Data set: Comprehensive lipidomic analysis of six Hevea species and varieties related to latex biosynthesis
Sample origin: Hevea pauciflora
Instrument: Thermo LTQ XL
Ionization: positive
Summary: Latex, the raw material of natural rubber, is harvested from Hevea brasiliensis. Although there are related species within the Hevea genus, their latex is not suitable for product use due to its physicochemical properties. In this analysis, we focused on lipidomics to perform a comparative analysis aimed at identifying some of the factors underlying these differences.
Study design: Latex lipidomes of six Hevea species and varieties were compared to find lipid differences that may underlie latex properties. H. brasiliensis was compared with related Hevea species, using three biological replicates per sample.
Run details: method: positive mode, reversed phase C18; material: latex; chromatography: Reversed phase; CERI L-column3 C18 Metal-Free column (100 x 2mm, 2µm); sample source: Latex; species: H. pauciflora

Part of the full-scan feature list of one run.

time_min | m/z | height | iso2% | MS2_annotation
1.16 | 485.4 | 8.2e3 | - |
1.22 | 439.1 | 8.7e3 | - |
1.31 | 713.4 | 5.5e4 | - |
1.31 | 599.4 | 4.4e4 | 9 |
1.31 | 216.1 | 2.5e4 | - |
1.31 | 613.4 | 9.9e3 | - |
1.46 | 882.6 | 1.3e4 | - |
2.09 | 355.1 | 8.2e3 | - |
2.26 | 850.5 | 8.8e3 | - |
2.54 | 567.4 | 8.2e3 | - |
2.79 | 415.2 | 1.3e5 | 5 |
2.79 | 281.1 | 6.3e4 | - | C15H21O5+
2.84 | 460.3 | 7.9e3 | - |
3.50 | 437.2 | 2.2e4 | - |
3.92 | 415.2 | 8.5e3 | - |
4.78 | 355.1 | 9.0e3 | - |
6.17 | 355.1 | 7.7e3 | - |
7.63 | 355.1 | 8.2e3 | - |
8.14 | 355.1 | 7.9e3 | - |
8.43 | 355.1 | 7.7e3 | - |
8.75 | 529.4 | 4.7e4 | - |
8.75 | 551.4 | 8.4e3 | - |
8.99 | 790.4 | 7.8e3 | - |
9.06 | 529.4 | 9.0e4 | - |
9.15 | 649.3 | 8.3e3 | - |
9.20 | 551.4 | 6.6e4 | - |
9.20 | 528.4 | 4.2e4 | - |
9.20 | 531.4 | 2.7e4 | - |
9.20 | 567.4 | 1.1e4 | - |
9.20 | 511.4 | 9.5e3 | - |
9.72 | 1011.5 | 8.7e3 | - |
9.73 | 265.3 | 8.0e3 | - |
9.77 | 439.3 | 1.2e4 | - |
9.81 | 532.4 | 9.5e3 | - |
9.81 | 487.3 | 8.8e3 | - |
9.84 | 440.4 | 1.8e4 | - |
9.84 | 340.3 | 1.3e4 | - |
10.04 | 1010.5 | 2.6e4 | - |
10.08 | 1011.5 | 1.6e4 | - |
10.11 | 1038.5 | 9.5e3 | - |
10.35 | 531.3 | 6.3e4 | 8 |
10.35 | 263.1 | 4.3e4 | - | C15H19O4+
10.35 | 397.2 | 2.0e4 | - |
10.57 | 381.3 | 1.5e4 | - |
10.62 | 481.3 | 1.1e4 | - |
10.62 | 339.3 | 8.3e3 | - |
10.80 | 1258.6 | 4.5e4 | - |
10.87 | 1010.5 | 8.2e3 | - |
11.29 | 355.1 | 8.9e3 | - |
11.34 | 282.3 | 1.4e4 | - |
11.37 | 1506.7 | 9.0e3 | - |
11.52 | 381.3 | 3.2e4 | - |
11.73 | 355.1 | 8.0e3 | - |
11.81 | 368.4 | 1.0e4 | - |
11.84 | 468.4 | 1.9e4 | - |
12.30 | 355.1 | 1.0e4 | - |
12.62 | 284.3 | 1.0e4 | - |
13.00 | 540.4 | 3.1e4 | - |
13.00 | 340.3 | 1.8e4 | - |
13.10 | 737.6 | 2.0e4 | - |
13.23 | 716.2 | 7.7e3 | - |
13.30 | 699.4 | 9.4e3 | - |
13.45 | 413.3 | 1.3e4 | - |
13.48 | 751.6 | 9.1e3 | - |
13.65 | 231.2 | 9.2e3 | - |
13.73 | 739.5 | 1.4e4 | - |
13.73 | 978.7 | 1.0e4 | - |
13.85 | 697.2 | 1.0e4 | - |
13.97 | 546.5 | 1.2e4 | - |
14.15 | 715.2 | 1.7e4 | - |
14.16 | 697.2 | 9.6e3 | - |
14.31 | 338.3 | 1.0e4 | - |
14.36 | 1006.7 | 3.2e4 | 23 |
14.43 | 1034.7 | 2.3e4 | - |
14.51 | 355.1 | 1.0e4 | - |
14.73 | 554.4 | 9.6e3 | - |
14.85 | 962.7 | 1.2e5 | 22 |
14.85 | 934.6 | 1.1e5 | 22 |
14.85 | 955.6 | 3.5e4 | - |
14.85 | 939.6 | 1.8e4 | - |
14.92 | 568.5 | 2.7e4 | - |
14.92 | 368.4 | 1.0e4 | - |
15.04 | 716.2 | 7.7e3 | - |
15.29 | 327.3 | 7.7e4 | - | C19H35O4+
15.29 | 493.3 | 2.2e4 | - |
15.29 | 765.6 | 1.4e4 | - |
15.36 | 829.6 | 1.4e4 | - |
15.66 | 1019.6 | 6.4e4 | 20 |
15.66 | 653.4 | 5.7e4 | - |
15.66 | 1014.6 | 5.0e4 | 21 |
15.66 | 698.5 | 1.2e4 | - |
15.66 | 673.5 | 1.2e4 | - |
15.66 | 519.4 | 9.2e3 | - |
15.80 | 610.6 | 1.7e4 | - |
15.87 | 679.5 | 5.6e4 | - |
15.87 | 724.5 | 1.6e4 | - |
15.87 | 640.6 | 8.7e3 | - |
16.05 | 1226.8 | 1.5e4 | - |
16.05 | 1254.8 | 1.2e4 | - |
16.10 | 991.6 | 1.3e4 | - |
16.10 | 371.1 | 9.1e3 | - |
16.15 | 986.6 | 7.9e3 | - |
16.37 | 725.5 | 1.1e4 | - |
16.37 | 736.5 | 9.2e3 | - |
16.41 | 1154.7 | 1.5e4 | - |
16.41 | 1182.8 | 8.8e3 | - |
16.54 | 1138.8 | 2.5e4 | - |
16.54 | 1166.8 | 1.7e4 | - |
16.61 | 857.5 | 1.7e4 | - |
16.68 | 575.5 | 2.3e4 | - |
16.68 | 963.6 | 1.1e4 | - |
16.68 | 782.6 | 8.7e3 | - |
16.75 | 355.3 | 7.0e4 | - |
16.75 | 327.3 | 3.3e4 | - |
16.75 | 521.4 | 3.2e4 | - |
16.82 | 1208.8 | 1.4e4 | - |
16.82 | 1236.8 | 9.4e3 | - |
16.89 | 599.5 | 2.1e4 | - |
16.89 | 719.5 | 1.1e4 | - |
16.94 | 638.6 | 4.4e4 | - |
17.07 | 609.3 | 2.4e4 | 13 |
17.07 | 682.5 | 1.9e4 | - |
17.07 | 427.3 | 1.6e4 | - |
17.07 | 668.6 | 1.4e4 | - |
17.07 | 993.6 | 1.3e4 | - |
17.07 | 726.5 | 1.3e4 | - |
17.07 | 1226.8 | 1.2e4 | - |
17.07 | 909.6 | 8.6e3 | - |
17.14 | 497.4 | 1.7e4 | - |
17.33 | 1210.8 | 2.3e5 | - |
17.33 | 1238.8 | 1.3e5 | - |
17.33 | 1231.7 | 3.4e4 | - |
17.33 | 1215.8 | 2.5e4 | 30 |
17.40 | 939.6 | 1.6e4 | - |
17.40 | 934.6 | 9.8e3 | - |
17.53 | 965.6 | 3.9e4 | 15 |
17.53 | 960.7 | 2.2e4 | - |
17.53 | 784.6 | 1.8e4 | - |
17.60 | 575.5 | 1.5e4 | - |
17.60 | 695.5 | 1.0e4 | - |
17.74 | 764.6 | 2.8e4 | - |
17.74 | 724.6 | 1.9e4 | - |
17.74 | 742.6 | 1.1e4 | - |
17.74 | 562.5 | 7.9e3 | - |
17.80 | 601.5 | 3.9e4 | - |
17.80 | 721.5 | 2.3e4 | - |
17.80 | 716.5 | 1.7e4 | 23 |
17.80 | 743.5 | 8.8e3 | - |
17.92 | 586.4 | 5.0e4 | - |
17.92 | 603.5 | 1.5e4 | - |
17.92 | 885.5 | 1.1e4 | - |
18.13 | 355.3 | 3.5e4 | - |
18.13 | 666.6 | 2.7e4 | - |
18.13 | 383.3 | 1.7e4 | - |
18.13 | 549.4 | 1.0e4 | - |
18.20 | 995.6 | 1.8e4 | - |
18.20 | 1195.8 | 1.3e4 | - |
18.20 | 990.7 | 1.3e4 | - |
18.20 | 911.6 | 8.5e3 | - |
18.40 | 941.6 | 1.9e4 | - |
18.40 | 936.7 | 1.0e4 | - |
18.47 | 1192.8 | 3.1e4 | - |
18.47 | 1220.8 | 2.4e4 | - |
18.54 | 1194.8 | 4.8e4 | - |
18.54 | 1222.8 | 2.7e4 | - |
18.54 | 786.6 | 8.4e3 | - |
18.61 | 1223.8 | 4.2e5 | 27 |
18.61 | 695.5 | 3.0e5 | 10 |
18.61 | 291.2 | 1.8e5 | - |
18.61 | 711.5 | 1.3e5 | 9 |
18.61 | 718.6 | 1.1e5 | - |
18.61 | 365.3 | 9.7e4 | - |
18.61 | 577.5 | 1.7e4 | - |
18.67 | 1194.8 | 1.9e6 | - | C73H108O12 [M+NH4]+
18.67 | 674.5 | 3.1e5 | 3 |
18.67 | 1215.7 | 2.1e5 | - |
18.67 | 1197.8 | 1.9e5 | - |
18.67 | 1199.8 | 9.3e4 | - |
18.67 | 1208.8 | 2.7e4 | - |
18.67 | 990.7 | 1.0e4 | - |
18.74 | 967.6 | 7.7e4 | 16 |
18.74 | 962.7 | 4.8e4 | 16 |
18.74 | 787.6 | 1.2e4 | - |
18.74 | 983.6 | 1.1e4 | - |
18.81 | 1194.8 | 8.2e5 | - |
18.81 | 745.4 | 1.1e4 | - |
18.87 | 723.5 | 2.7e4 | 12 |
18.94 | 603.5 | 4.6e4 | 10 |
18.94 | 745.5 | 1.3e4 | - |
19.01 | 687.5 | 1.4e4 | - |
19.08 | 792.6 | 8.1e3 | - |
19.15 | 645.5 | 2.2e4 | - |
19.15 | 427.2 | 2.1e4 | - |
19.15 | 667.5 | 1.3e4 | - |
19.15 | 683.5 | 7.8e3 | - |
19.35 | 337.3 | 8.1e3 | - |
19.42 | 1258.6 | 8.1e3 | - |
19.61 | 664.4 | 2.0e5 | - |
19.61 | 708.5 | 1.8e5 | - |
19.61 | 969.6 | 5.7e4 | - |
